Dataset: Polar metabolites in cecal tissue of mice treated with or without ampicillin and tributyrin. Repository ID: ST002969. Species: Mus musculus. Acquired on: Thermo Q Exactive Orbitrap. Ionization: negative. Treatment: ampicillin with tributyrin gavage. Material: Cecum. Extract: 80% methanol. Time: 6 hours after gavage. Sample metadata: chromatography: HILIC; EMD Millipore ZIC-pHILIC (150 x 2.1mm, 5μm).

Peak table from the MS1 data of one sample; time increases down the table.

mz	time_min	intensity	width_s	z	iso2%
292.923	17.13	4.8e4	25	-	-
252.973	17.13	4.3e4	13	-	-
103.040	17.16	2.0e5	40	-	-
192.051	17.19	7.5e4	12	-	-
68.014	17.19	6.1e4	10	-	-
314.905	17.19	5.9e4	31	-	-
92.026	17.19	5.6e4	10	-	-
535.038	17.20	4.6e5	17	1	4
625.950	17.20	8.5e4	15	1	-
573.964	17.20	7.3e4	19	1	15
527.971	17.20	5.4e4	17	1	-
641.923	17.20	5.3e4	17	-	-
106.041	17.22	4.4e5	12	-	-
296.008	17.22	2.3e5	66	1	-
216.928	17.22	9.8e4	52	-	-
254.913	17.22	8.8e4	23	-	-
174.947	17.22	8.7e4	66	-	-
96.960	17.22	8.3e4	19	-	-
198.918	17.22	7.3e4	54	-	-
196.895	17.22	7.3e4	19	-	-
170.997	17.22	6.1e4	25	-	-
189.052	17.22	6.1e4	15	-	-
289.115	17.22	5.6e4	12	-	-
402.995	17.25	7.4e4	15	-	-
142.051	17.25	6.6e4	104	-	-
146.010	17.25	6.1e4	12	-	-
603.004	17.26	7.5e4	15	1	8
119.035	17.29	5.3e4	110	-	-
277.002	17.29	5.2e4	15	-	-
685.008	17.29	1.7e5	15	1	6
587.030	17.29	1.4e5	15	1	6
700.982	17.29	1.1e5	15	1	13
722.964	17.29	5.3e4	15	1	-
782.985	17.29	5.2e4	15	1	-
706.990	17.29	4.7e4	15	-	-
193.035	17.32	1.0e5	23	-	-
261.008	17.32	6.0e4	21	-	-
61.996	17.35	2.3e5	286	-	-
208.018	17.35	8.1e4	21	-	-
85.030	17.35	4.8e4	29	-	-
481.050	17.36	5.6e4	17	1	-
460.028	17.36	4.7e4	16	1	-
482.010	17.36	4.2e4	17	1	-
128.010	17.38	3.8e5	10	-	-
362.051	17.38	2.4e5	17	1	-
439.054	17.39	1.5e5	15	-	-
315.022	17.42	7.6e4	21	-	-
123.902	17.45	1.1e5	119	-	-
242.034	17.45	6.3e4	17	-	-
72.995	17.48	1.2e5	12	-	-
316.014	17.48	4.9e4	21	-	-
610.167	17.49	3.0e5	19	1	6
152.986	17.51	3.6e5	17	1	5
103.999	17.51	2.0e5	68	-	-
182.997	17.51	1.4e5	19	-	-
202.997	17.51	7.2e4	69	-	-
404.014	17.51	6.3e4	12	-	-
232.902	17.51	4.8e4	64	-	-
742.070	17.52	1.3e5	16	1	-
152.002	17.54	3.7e5	17	-	-
132.030	17.54	7.0e4	21	-	-
241.059	17.54	4.6e4	43	-	-
356.999	17.58	5.2e4	17	-	-
72.995	17.61	1.0e5	19	-	-
175.036	17.61	6.0e4	14	-	-
117.019	17.64	2.3e5	56	-	-
221.030	17.67	1.2e5	16	-	-
103.040	17.71	2.1e5	31	-	-
111.009	17.71	1.3e5	17	-	-
217.977	17.71	9.5e4	19	-	-
213.008	17.71	8.0e4	21	-	-
318.094	17.71	5.2e4	16	-	-
515.126	17.71	5.9e4	23	1	6
112.052	17.74	3.5e5	17	-	-
583.129	17.74	4.3e4	17	1	7
164.957	17.77	2.2e5	66	-	-
275.088	17.77	6.1e4	16	-	-
188.982	17.77	5.7e4	21	-	-
827.269	17.78	2.7e5	17	1	11
203.020	17.80	4.1e5	17	-	-
873.274	17.81	1.5e5	17	1	10
118.999	17.84	1.8e5	21	-	-
59.014	17.84	5.9e4	62	-	-
243.062	17.87	2.0e5	16	1	-
261.073	17.87	1.9e5	14	1	-
192.023	17.87	8.5e4	45	-	-
291.018	17.87	5.8e4	16	-	-
371.538	17.87	4.7e4	18	-	-
165.040	17.90	2.7e5	29	1	-
160.976	17.90	4.7e4	81	-	-
744.085	17.91	1.7e5	16	1	8
170.991	17.93	2.4e5	19	-	-
289.068	17.93	2.3e5	14	1	-
271.057	17.93	1.7e5	14	1	-
178.978	17.93	8.4e4	100	-	-
100.988	17.93	4.4e4	23	-	-
546.076	17.94	5.8e4	16	2	-
554.063	17.94	4.4e4	19	2	-
149.009	17.97	8.6e4	14	-	-
120.994	17.97	7.0e4	19	-	-
130.984	17.97	5.3e4	81	-	-
146.961	17.97	4.4e4	71	-	-
643.118	17.97	5.9e4	16	1	16
497.115	18.00	1.7e5	23	1	-
247.057	18.03	1.5e5	16	1	-
190.036	18.03	1.1e5	14	-	-
174.956	18.03	9.2e4	96	-	-
72.995	18.03	7.9e4	10	-	-
116.929	18.03	6.0e4	56	-	-
259.013	18.06	3.6e5	14	1	5
158.979	18.06	2.7e5	202	1	3
168.981	18.06	1.4e5	14	-	-
229.046	18.06	1.3e5	14	-	-
338.066	18.06	5.8e4	15	-	-
150.983	18.06	5.2e4	81	-	-
307.060	18.06	4.9e4	15	-	-
246.992	18.10	3.0e5	17	1	-
175.025	18.10	4.7e4	65	-	-
112.052	18.13	2.9e5	10	-	-
195.051	18.13	1.7e5	52	-	-
236.023	18.16	3.1e5	11	1	5
166.975	18.16	1.8e5	13	-	-
633.128	18.17	2.3e5	11	1	9
588.075	18.17	1.5e5	15	1	5
747.078	18.17	1.1e5	9	1	24
769.060	18.17	5.7e4	9	1	21
807.015	18.17	5.7e4	9	1	25
72.995	18.19	5.5e4	9	-	-
671.084	18.20	1.6e5	11	1	18
709.039	18.20	1.2e5	11	1	23
785.034	18.20	1.1e5	11	1	22
123.981	18.22	4.6e4	7	-	-
822.989	18.23	6.9e4	11	1	29
860.945	18.23	5.6e4	11	1	43
736.045	18.23	4.7e4	7	2	-
717.026	18.23	4.2e4	9	2	-
706.035	18.26	9.4e4	9	2	-
112.052	18.28	2.9e5	15	-	-
111.009	18.28	2.2e5	9	-	-
96.960	18.28	2.2e5	6	-	-
95.986	18.28	1.3e5	7	-	-
307.151	18.28	9.2e4	11	-	-
725.013	18.29	4.2e5	17	1	33
808.974	18.29	9.2e4	15	1	41
762.969	18.29	5.2e4	13	-	-
725.514	18.29	4.5e4	11	-	-
306.067	18.31	1.2e5	13	-	-
170.021	18.31	1.1e5	15	-	-
553.165	18.32	7.6e4	9	1	-
85.030	18.35	3.6e5	17	-	-
154.062	18.35	4.3e4	31	-	-
324.046	18.38	1.6e5	9	2	-
343.025	18.38	1.3e5	9	2	-
98.956	18.38	1.1e5	8	-	-
169.098	18.38	1.0e5	50	-	-
554.124	18.38	5.8e4	15	1	9
72.995	18.47	8.3e4	8	-	-
134.916	18.47	4.7e4	16	-	-
98.956	18.51	1.8e5	12	-	-
180.921	18.51	1.8e5	17	-	-
106.041	18.51	1.2e5	12	-	-
107.036	18.51	5.1e4	8	-	-
125.979	18.51	4.4e4	23	-	-
602.718	18.51	6.2e4	23	1	49
572.707	18.51	4.5e4	23	1	-
126.031	18.54	1.7e5	104	1	-
72.995	18.54	1.2e5	8	-	-
302.839	18.54	9.4e4	14	-	-
115.040	18.54	8.6e4	46	-	-
129.007	18.54	4.4e4	18	-	-
72.970	18.57	2.0e5	23	-	-
180.931	18.57	1.0e5	56	-	-
320.822	18.57	9.0e4	16	-	-
102.963	18.57	8.0e4	23	-	-
94.981	18.57	7.8e4	85	-	-
270.885	18.57	6.7e4	17	-	-
218.877	18.57	4.8e4	12	-	-
215.044	18.57	4.2e4	16	-	-
518.756	18.58	8.4e4	23	1	45
488.746	18.58	7.5e4	23	1	44
490.761	18.58	6.4e4	23	1	42
460.751	18.58	4.4e4	23	-	-
144.954	18.60	3.9e5	21	-	-
238.877	18.60	3.8e5	17	-	-
268.887	18.60	2.7e5	17	-	-
350.833	18.60	2.2e5	17	-	-
236.861	18.60	2.2e5	16	-	-
139.976	18.60	2.1e5	27	-	-
322.838	18.60	2.0e5	14	-	-
131.083	18.60	2.0e5	19	-	-
160.949	18.60	1.4e5	21	-	-
184.926	18.60	1.1e5	19	-	-
182.910	18.60	1.0e5	19	-	-
240.875	18.60	1.0e5	17	-	-
296.882	18.60	9.6e4	16	-	-
282.866	18.60	7.9e4	16	-	-
352.849	18.60	7.2e4	18	-	-
352.831	18.60	7.0e4	14	-	-
118.931	18.60	6.6e4	23	-	-
198.905	18.60	5.9e4	16	-	-
